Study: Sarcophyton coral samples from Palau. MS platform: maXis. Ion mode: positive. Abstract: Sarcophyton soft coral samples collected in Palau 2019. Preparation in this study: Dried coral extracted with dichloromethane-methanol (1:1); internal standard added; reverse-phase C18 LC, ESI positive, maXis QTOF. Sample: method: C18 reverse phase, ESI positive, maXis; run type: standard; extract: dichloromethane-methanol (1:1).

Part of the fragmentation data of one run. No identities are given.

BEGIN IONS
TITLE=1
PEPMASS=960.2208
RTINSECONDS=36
187.0168 3
323.1912 4
337.1694 4
339.1828 69
340.1859 18
341.1974 22
342.2024 7
343.1773 7
357.1937 16
644.0129 100
645.0119 18
693.0162 3
END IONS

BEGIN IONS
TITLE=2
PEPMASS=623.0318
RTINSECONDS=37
269.9231 4
289.9308 5
331.9430 8
351.9508 8
353.9452 3
393.9642 19
413.9709 11
415.9656 13
455.9821 16
457.9793 5
475.9891 17
477.9854 33
478.9849 4
540.0045 80
541.0077 11
558.0167 27
623.0319 100
END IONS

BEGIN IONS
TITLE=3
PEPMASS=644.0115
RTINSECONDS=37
279.1123 6
288.9062 6
325.2041 37
327.2188 25
328.1940 6
329.2045 7
339.1801 26
340.1882 10
341.1998 39
342.2040 13
343.2121 12
362.9996 6
517.8344 7
644.0128 100
END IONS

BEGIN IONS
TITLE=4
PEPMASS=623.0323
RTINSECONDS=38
269.9235 4
289.9306 5
290.9151 4
329.9480 4
331.9430 8
351.9510 7
353.9469 4
393.9635 16
395.9590 4
413.9705 11
415.9663 12
455.9821 14
457.9816 4
475.9914 16
477.9855 29
540.0042 78
541.0075 11
558.0151 24
623.0320 100
END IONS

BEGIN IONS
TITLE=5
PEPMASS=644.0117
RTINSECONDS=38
325.2012 19
326.2068 6
327.2215 18
329.2060 6
339.1821 18
341.1964 18
342.2070 10
343.1832 6
343.2128 8
357.1957 12
387.1732 6
440.9285 6
462.8745 5
505.9091 5
622.0219 6
644.0104 100
END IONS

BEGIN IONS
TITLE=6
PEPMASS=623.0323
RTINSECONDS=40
269.9235 4
289.9305 5
291.9260 3
331.9443 8
351.9506 7
353.9467 4
393.9634 18
395.9573 4
413.9712 11
415.9662 11
455.9839 16
457.9787 5
475.9901 18
477.9863 31
478.9841 5
540.0040 82
541.0051 9
558.0156 26
623.0317 100
END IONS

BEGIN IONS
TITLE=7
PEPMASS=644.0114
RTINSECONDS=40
288.9126 6
325.2025 17
327.2190 20
329.1537 5
329.1953 5
339.1846 27
340.1833 6
341.1971 11
342.2067 8
343.2101 5
476.6601 5
602.0277 6
644.0095 100
END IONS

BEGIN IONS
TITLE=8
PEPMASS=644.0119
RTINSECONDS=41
224.9101 6
293.1208 7
295.1425 5
322.8563 5
325.2040 28
326.1998 7
327.1812 7
327.2184 22
339.1816 35
340.2037 5
341.1627 5
341.2029 18
343.2121 5
389.1859 7
454.8617 5
482.8154 5
602.0240 11
644.0075 100
END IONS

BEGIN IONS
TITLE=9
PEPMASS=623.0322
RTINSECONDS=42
289.9299 4
331.9440 10
351.9515 6
393.9635 17
413.9705 9
415.9664 10
455.9822 12
457.9789 4
475.9893 14
477.9855 27
540.0038 76
541.0086 9
558.0164 24
623.0319 100
END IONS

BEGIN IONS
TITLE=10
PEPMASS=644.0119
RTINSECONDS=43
287.1145 5
325.2040 15
327.1790 8
327.2208 22
329.1980 5
339.1811 22
340.1883 5
341.1958 18
342.2004 5
343.1802 11
343.2314 7
345.1888 5
357.1918 5
388.8840 5
389.1872 6
393.9735 5
410.8393 5
428.8294 5
517.1096 5
639.9590 6
644.0089 100
END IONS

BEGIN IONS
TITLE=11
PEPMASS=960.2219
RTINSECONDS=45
226.9324 3
339.1829 60
340.1886 8
341.1612 3
341.2013 23
343.2068 5
345.2333 2
357.2003 11
358.1976 2
494.8411 3
588.7914 3
644.0121 100
645.0108 12
805.7180 2
END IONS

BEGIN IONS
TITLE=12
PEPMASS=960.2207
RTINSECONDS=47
158.9390 5
325.1993 3
337.1724 4
338.1791 3
339.1088 4
339.1818 63
340.1868 19
341.1984 31
342.2033 6
344.2196 5
357.1970 12
358.1944 3
644.0095 100
644.9653 3
645.0195 10
END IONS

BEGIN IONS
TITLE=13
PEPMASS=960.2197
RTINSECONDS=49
337.1689 3
339.1840 64
340.1860 16
341.1971 23
343.1834 3
343.2119 8
344.2204 3
357.1953 10
644.0099 100
645.0110 15
END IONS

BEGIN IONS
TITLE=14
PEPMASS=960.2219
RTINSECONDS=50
226.9406 3
339.1833 44
340.1816 16
341.2015 19
342.2002 7
343.1761 5
357.1960 14
643.9433 3
644.0112 100
645.0183 16
646.0203 3
END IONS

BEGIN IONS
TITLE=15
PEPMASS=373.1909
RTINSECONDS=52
131.0610 6
185.1107 5
228.9479 7
230.9401 6
234.9513 4
245.9258 5
297.9766 12
357.1917 7
371.1751 26
371.2167 7
373.1896 100
END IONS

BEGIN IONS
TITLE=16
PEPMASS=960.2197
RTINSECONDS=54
132.9622 3
337.1673 4
339.1849 66
340.1867 15
341.1617 2
341.1997 18
342.2052 5
343.1815 3
343.2257 3
357.1944 12
644.0096 100
645.0151 23
662.7653 3
760.2020 2
END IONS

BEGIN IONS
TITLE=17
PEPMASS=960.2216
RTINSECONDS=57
218.0583 2
325.2105 5
339.1837 61
340.1913 6
341.1988 20
342.2056 3
343.1994 2
357.1935 13
358.2024 3
359.2015 2
403.1598 2
429.9453 2
644.0101 100
645.0159 12
646.0149 3
673.7242 2
END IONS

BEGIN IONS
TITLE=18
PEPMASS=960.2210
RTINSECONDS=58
325.2073 3
339.1413 4
339.1837 50
340.1868 20
341.2010 21
342.2028 5
357.1939 10
358.1967 3
373.1904 5
596.0068 3
644.0145 100
645.0137 17
736.7404 3
END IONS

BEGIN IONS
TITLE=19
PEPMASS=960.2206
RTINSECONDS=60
90.9442 5
339.1841 55
340.1873 22
341.1998 22
343.2126 5
357.1957 20
358.2129 3
644.0107 100
645.0144 19
646.0219 3
END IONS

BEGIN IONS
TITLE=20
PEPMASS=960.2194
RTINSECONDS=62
158.9374 2
226.9338 4
337.1818 3
339.1834 52
340.1849 12
341.1967 45
342.2016 6
357.1916 6
644.0086 100
645.0134 19
724.1174 2
END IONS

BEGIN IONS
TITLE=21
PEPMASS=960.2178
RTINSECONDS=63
158.9422 3
252.8670 2
339.1831 74
340.1888 15
341.1969 20
343.2144 6
355.1859 2
357.1936 5
358.2045 4
644.0128 100
645.0095 11
END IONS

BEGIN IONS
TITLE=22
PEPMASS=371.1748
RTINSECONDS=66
99.9609 6
100.9398 9
105.0395 6
147.0570 8
206.9101 12
228.9436 5
247.9178 12
271.1135 5
295.1565 5
297.9806 11
302.9112 5
369.1607 14
369.1979 16
371.1750 100
END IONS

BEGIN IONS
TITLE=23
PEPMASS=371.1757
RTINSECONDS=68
121.0738 8
134.9410 6
186.8374 5
188.8966 13
210.9324 5
228.9467 9
245.1398 5
247.9166 7
307.9067 5
309.9413 6
331.9391 5
369.1594 12
369.2014 16
371.1761 100
END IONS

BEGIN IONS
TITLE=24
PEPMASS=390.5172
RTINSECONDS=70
133.9455 30
149.1075 25
162.9779 30
211.1025 26
247.9218 32
270.9067 39
286.0813 25
317.9809 31
331.1366 31
334.1645 37
355.1828 29
361.1819 51
371.1715 80
373.1901 100
374.2091 44
388.1784 64
END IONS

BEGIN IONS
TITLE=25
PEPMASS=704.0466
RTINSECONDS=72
226.9352 2
262.9099 3
287.1209 3
325.1994 3
355.1751 5
355.2152 9
357.1592 4
371.1759 5
385.1880 4
387.1785 12
389.1821 8
389.2306 4
405.1758 2
467.8544 2
602.0262 3
622.0455 4
643.9244 3
644.0124 100
645.0139 15
END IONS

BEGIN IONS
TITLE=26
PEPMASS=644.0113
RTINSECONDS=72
82.9876 5
220.9207 5
226.9288 5
295.0943 5
325.2029 26
326.2111 15
327.2195 10
329.1339 6
329.1935 10
339.1841 38
340.1886 11
341.1934 16
342.1989 11
343.1717 7
343.2128 15
406.8487 6
602.0204 7
622.0474 5
644.0122 100
END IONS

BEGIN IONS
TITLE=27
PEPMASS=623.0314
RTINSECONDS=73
289.9310 4
331.9437 6
351.9492 5
353.9474 3
393.9645 13
413.9713 8
415.9662 10
455.9833 12
475.9907 14
477.9861 25
540.0041 68
541.0081 8
558.0148 21
623.0317 100
END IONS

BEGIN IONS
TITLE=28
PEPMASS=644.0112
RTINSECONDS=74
209.0728 5
288.9088 6
293.1211 5
323.1908 14
325.1996 23
327.1835 9
327.2157 14
329.2007 11
339.1844 43
340.1871 9
341.1958 24
342.2003 8
343.2157 5
345.1951 7
357.1932 7
368.8392 5
372.9140 6
387.1697 6
492.0819 6
582.0227 7
644.0075 100
END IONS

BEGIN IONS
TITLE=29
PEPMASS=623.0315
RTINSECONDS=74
289.9310 6
331.9430 7
351.9505 6
393.9630 15
413.9702 10
415.9663 8
455.9826 12
457.9782 5
475.9898 17
477.9846 27
478.9853 3
540.0037 74
541.0070 11
558.0141 24
623.0320 100
END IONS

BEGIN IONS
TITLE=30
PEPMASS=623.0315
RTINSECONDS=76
289.9307 4
331.9445 8
351.9506 7
393.9631 13
413.9715 10
415.9657 10
455.9822 13
457.9803 4
475.9894 16
477.9858 28
478.9852 4
540.0044 77
541.0075 9
558.0156 26
623.0320 100
END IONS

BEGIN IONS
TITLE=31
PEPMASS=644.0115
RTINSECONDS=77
90.9440 5
209.0608 7
244.8870 5
325.2076 21
326.2112 12
327.1786 6
327.2169 33
328.2197 8
329.1992 6
339.1866 20
341.2003 22
342.2032 16
389.1830 5
476.8293 5
496.8638 5
511.7599 5
569.7643 5
644.0109 100
END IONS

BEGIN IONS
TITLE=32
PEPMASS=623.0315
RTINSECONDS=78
289.9302 4
331.9436 6
351.9519 6
393.9629 13
413.9709 9
415.9646 9
455.9826 13
457.9803 4
475.9903 16
477.9859 27
540.0044 71
541.0084 9
558.0157 24
623.0319 100
END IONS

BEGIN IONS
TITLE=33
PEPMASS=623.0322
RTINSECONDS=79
289.9304 4
331.9431 8
351.9503 7
393.9643 17
413.9708 10
415.9677 9
455.9828 14
457.9800 5
475.9898 14
477.9849 31
540.0045 74
541.0063 9
558.0150 25
623.0314 100
END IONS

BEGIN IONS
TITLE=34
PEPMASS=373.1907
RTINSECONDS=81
81.0370 2
91.0205 2
118.9514 2
121.0720 2
161.1113 2
162.9807 2
194.9149 2
230.9413 4
245.9174 3
246.9050 2
247.9190 2
276.9719 2
279.8251 2
313.9270 2
343.1810 2
345.1921 2
355.9526 2
371.1741 17
373.1896 100
END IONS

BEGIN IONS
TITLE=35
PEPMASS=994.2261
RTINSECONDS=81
325.2001 3
371.1757 18
372.1765 3
373.1910 100
374.1948 16
375.2035 11
391.2035 13
644.0117 67
645.0141 11
END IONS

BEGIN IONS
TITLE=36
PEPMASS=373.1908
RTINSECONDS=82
93.0391 4
143.0623 5
187.1260 4
194.9205 3
247.9138 9
268.9800 4
297.9809 4
317.9850 3
371.1766 15
373.1919 100
END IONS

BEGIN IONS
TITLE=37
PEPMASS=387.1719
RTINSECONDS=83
98.9554 23
128.0028 17
188.8938 19
204.8685 18
222.8819 45
233.0931 23
257.1024 18
287.1187 17
325.2012 21
343.1422 27
343.1787 21
344.1552 18
359.1770 45
369.1528 20
371.1774 19
385.1611 35
387.1722 100
END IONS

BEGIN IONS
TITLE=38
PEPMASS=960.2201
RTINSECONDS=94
326.2086 2
337.1678 3
338.1698 3
339.1817 70
340.1869 11
341.1989 27
342.2051 4
343.1812 4
343.2173 7
357.1940 14
358.1948 4
644.0090 100
645.0154 11
646.0230 2
657.7578 3
END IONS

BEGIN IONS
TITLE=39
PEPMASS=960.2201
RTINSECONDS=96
325.2000 3
326.2089 2
337.1584 3
339.1837 45
340.1855 15
341.1969 18
342.2040 7
343.2133 4
357.1972 8
644.0123 100
645.0237 10
END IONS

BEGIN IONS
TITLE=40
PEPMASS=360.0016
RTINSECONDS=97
95.0170 16
107.0547 28
119.0590 16
135.0901 15
177.0683 26
219.0466 24
220.9207 13
242.9740 13
301.1592 15
329.2094 14
343.1779 100
357.1613 29
357.1917 43
358.1634 20
END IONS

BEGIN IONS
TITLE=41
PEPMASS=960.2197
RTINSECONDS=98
325.2047 6
337.1679 3
339.1819 64
340.1894 12
341.1598 3
341.1985 26
342.2004 3
343.2113 5
357.1920 13
358.1996 4
644.0092 100
645.0131 18
646.0382 2
END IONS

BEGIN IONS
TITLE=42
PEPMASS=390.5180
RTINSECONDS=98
193.0683 68
214.8998 66
226.9573 67
232.9113 76
244.8918 65
262.9135 78
270.0031 58
274.9119 59
275.1502 72
277.1334 62
286.9875 63
287.1112 72
288.9164 85
290.8840 59
307.9843 83
308.9902 88
327.9944 69
329.1611 60
343.1834 63
345.1677 77
347.1768 61
373.1822 100
388.1718 100
END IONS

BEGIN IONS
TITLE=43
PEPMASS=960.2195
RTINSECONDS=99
325.2057 3
337.1706 3
339.1838 53
340.1895 9
341.1996 32
342.2035 6
343.2094 5
357.1964 7
358.2001 3
387.1738 2
644.0090 100
645.0140 14
648.7117 2
END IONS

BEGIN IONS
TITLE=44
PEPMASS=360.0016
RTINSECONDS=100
81.0346 13
98.9535 13
121.0714 12
214.8985 11
215.1236 14
241.0544 11
262.0261 11
283.1999 11
300.8989 10
302.2107 13
318.2324 16
338.8972 16
343.1767 100
344.1865 10
345.1913 14
357.1573 14
357.1917 27
357.2401 10
358.1972 25
END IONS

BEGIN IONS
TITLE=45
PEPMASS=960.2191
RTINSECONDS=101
90.9419 3
325.2043 5
339.1819 53
340.1897 23
341.2003 21
342.2067 2
343.1750 3
343.2158 5
345.1904 3
357.1937 8
534.8240 2
644.0126 100
645.0092 13
646.0168 4
828.8294 2
END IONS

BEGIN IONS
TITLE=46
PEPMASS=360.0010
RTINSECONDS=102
98.9562 20
109.0711 28
121.0374 23
145.0751 22
159.0936 21
187.0908 20
201.1086 25
224.9159 21
231.1161 19
343.1783 100
345.1856 25
357.1937 48
358.1983 23
END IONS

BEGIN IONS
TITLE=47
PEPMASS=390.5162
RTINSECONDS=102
123.0162 53
149.0002 52
194.9172 57
232.9157 60
252.8946 52
297.9770 74
305.9353 62
322.9228 50
331.1378 57
360.1824 55
388.1735 100
388.8801 47
END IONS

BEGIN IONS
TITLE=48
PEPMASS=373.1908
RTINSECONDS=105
115.9898 2
185.1141 2
187.1276 2
247.9176 2
252.9541 2
329.1601 2
331.9435 2
355.1782 3
355.9439 2
356.1880 2
371.1753 7
373.1892 100
END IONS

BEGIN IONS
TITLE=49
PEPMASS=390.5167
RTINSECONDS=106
147.0564 22
162.9776 20
194.9143 27
233.1070 20
259.1161 20
279.9636 31
286.0848 20
314.1336 22
328.9519 26
343.1388 24
343.1780 46
347.1705 26
358.1591 20
371.1723 31
373.1866 28
388.1727 100
388.2074 35
END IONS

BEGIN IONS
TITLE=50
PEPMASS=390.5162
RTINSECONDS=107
152.0536 27
189.0804 30
271.0394 26
287.1428 29
288.9193 29
291.1382 26
317.0951 24
329.1249 25
329.1849 27
356.1489 25
357.1588 27
361.1906 43
372.1800 32
373.1937 63
388.1738 100
388.2142 24
END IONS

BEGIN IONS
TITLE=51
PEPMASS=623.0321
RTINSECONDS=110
289.9325 4
331.9437 8
351.9504 5
373.9554 4
393.9634 16
413.9715 9
415.9666 11
455.9832 14
457.9785 4
475.9905 16
477.9856 29
540.0040 70
541.0085 8
558.0140 24
623.0314 100
END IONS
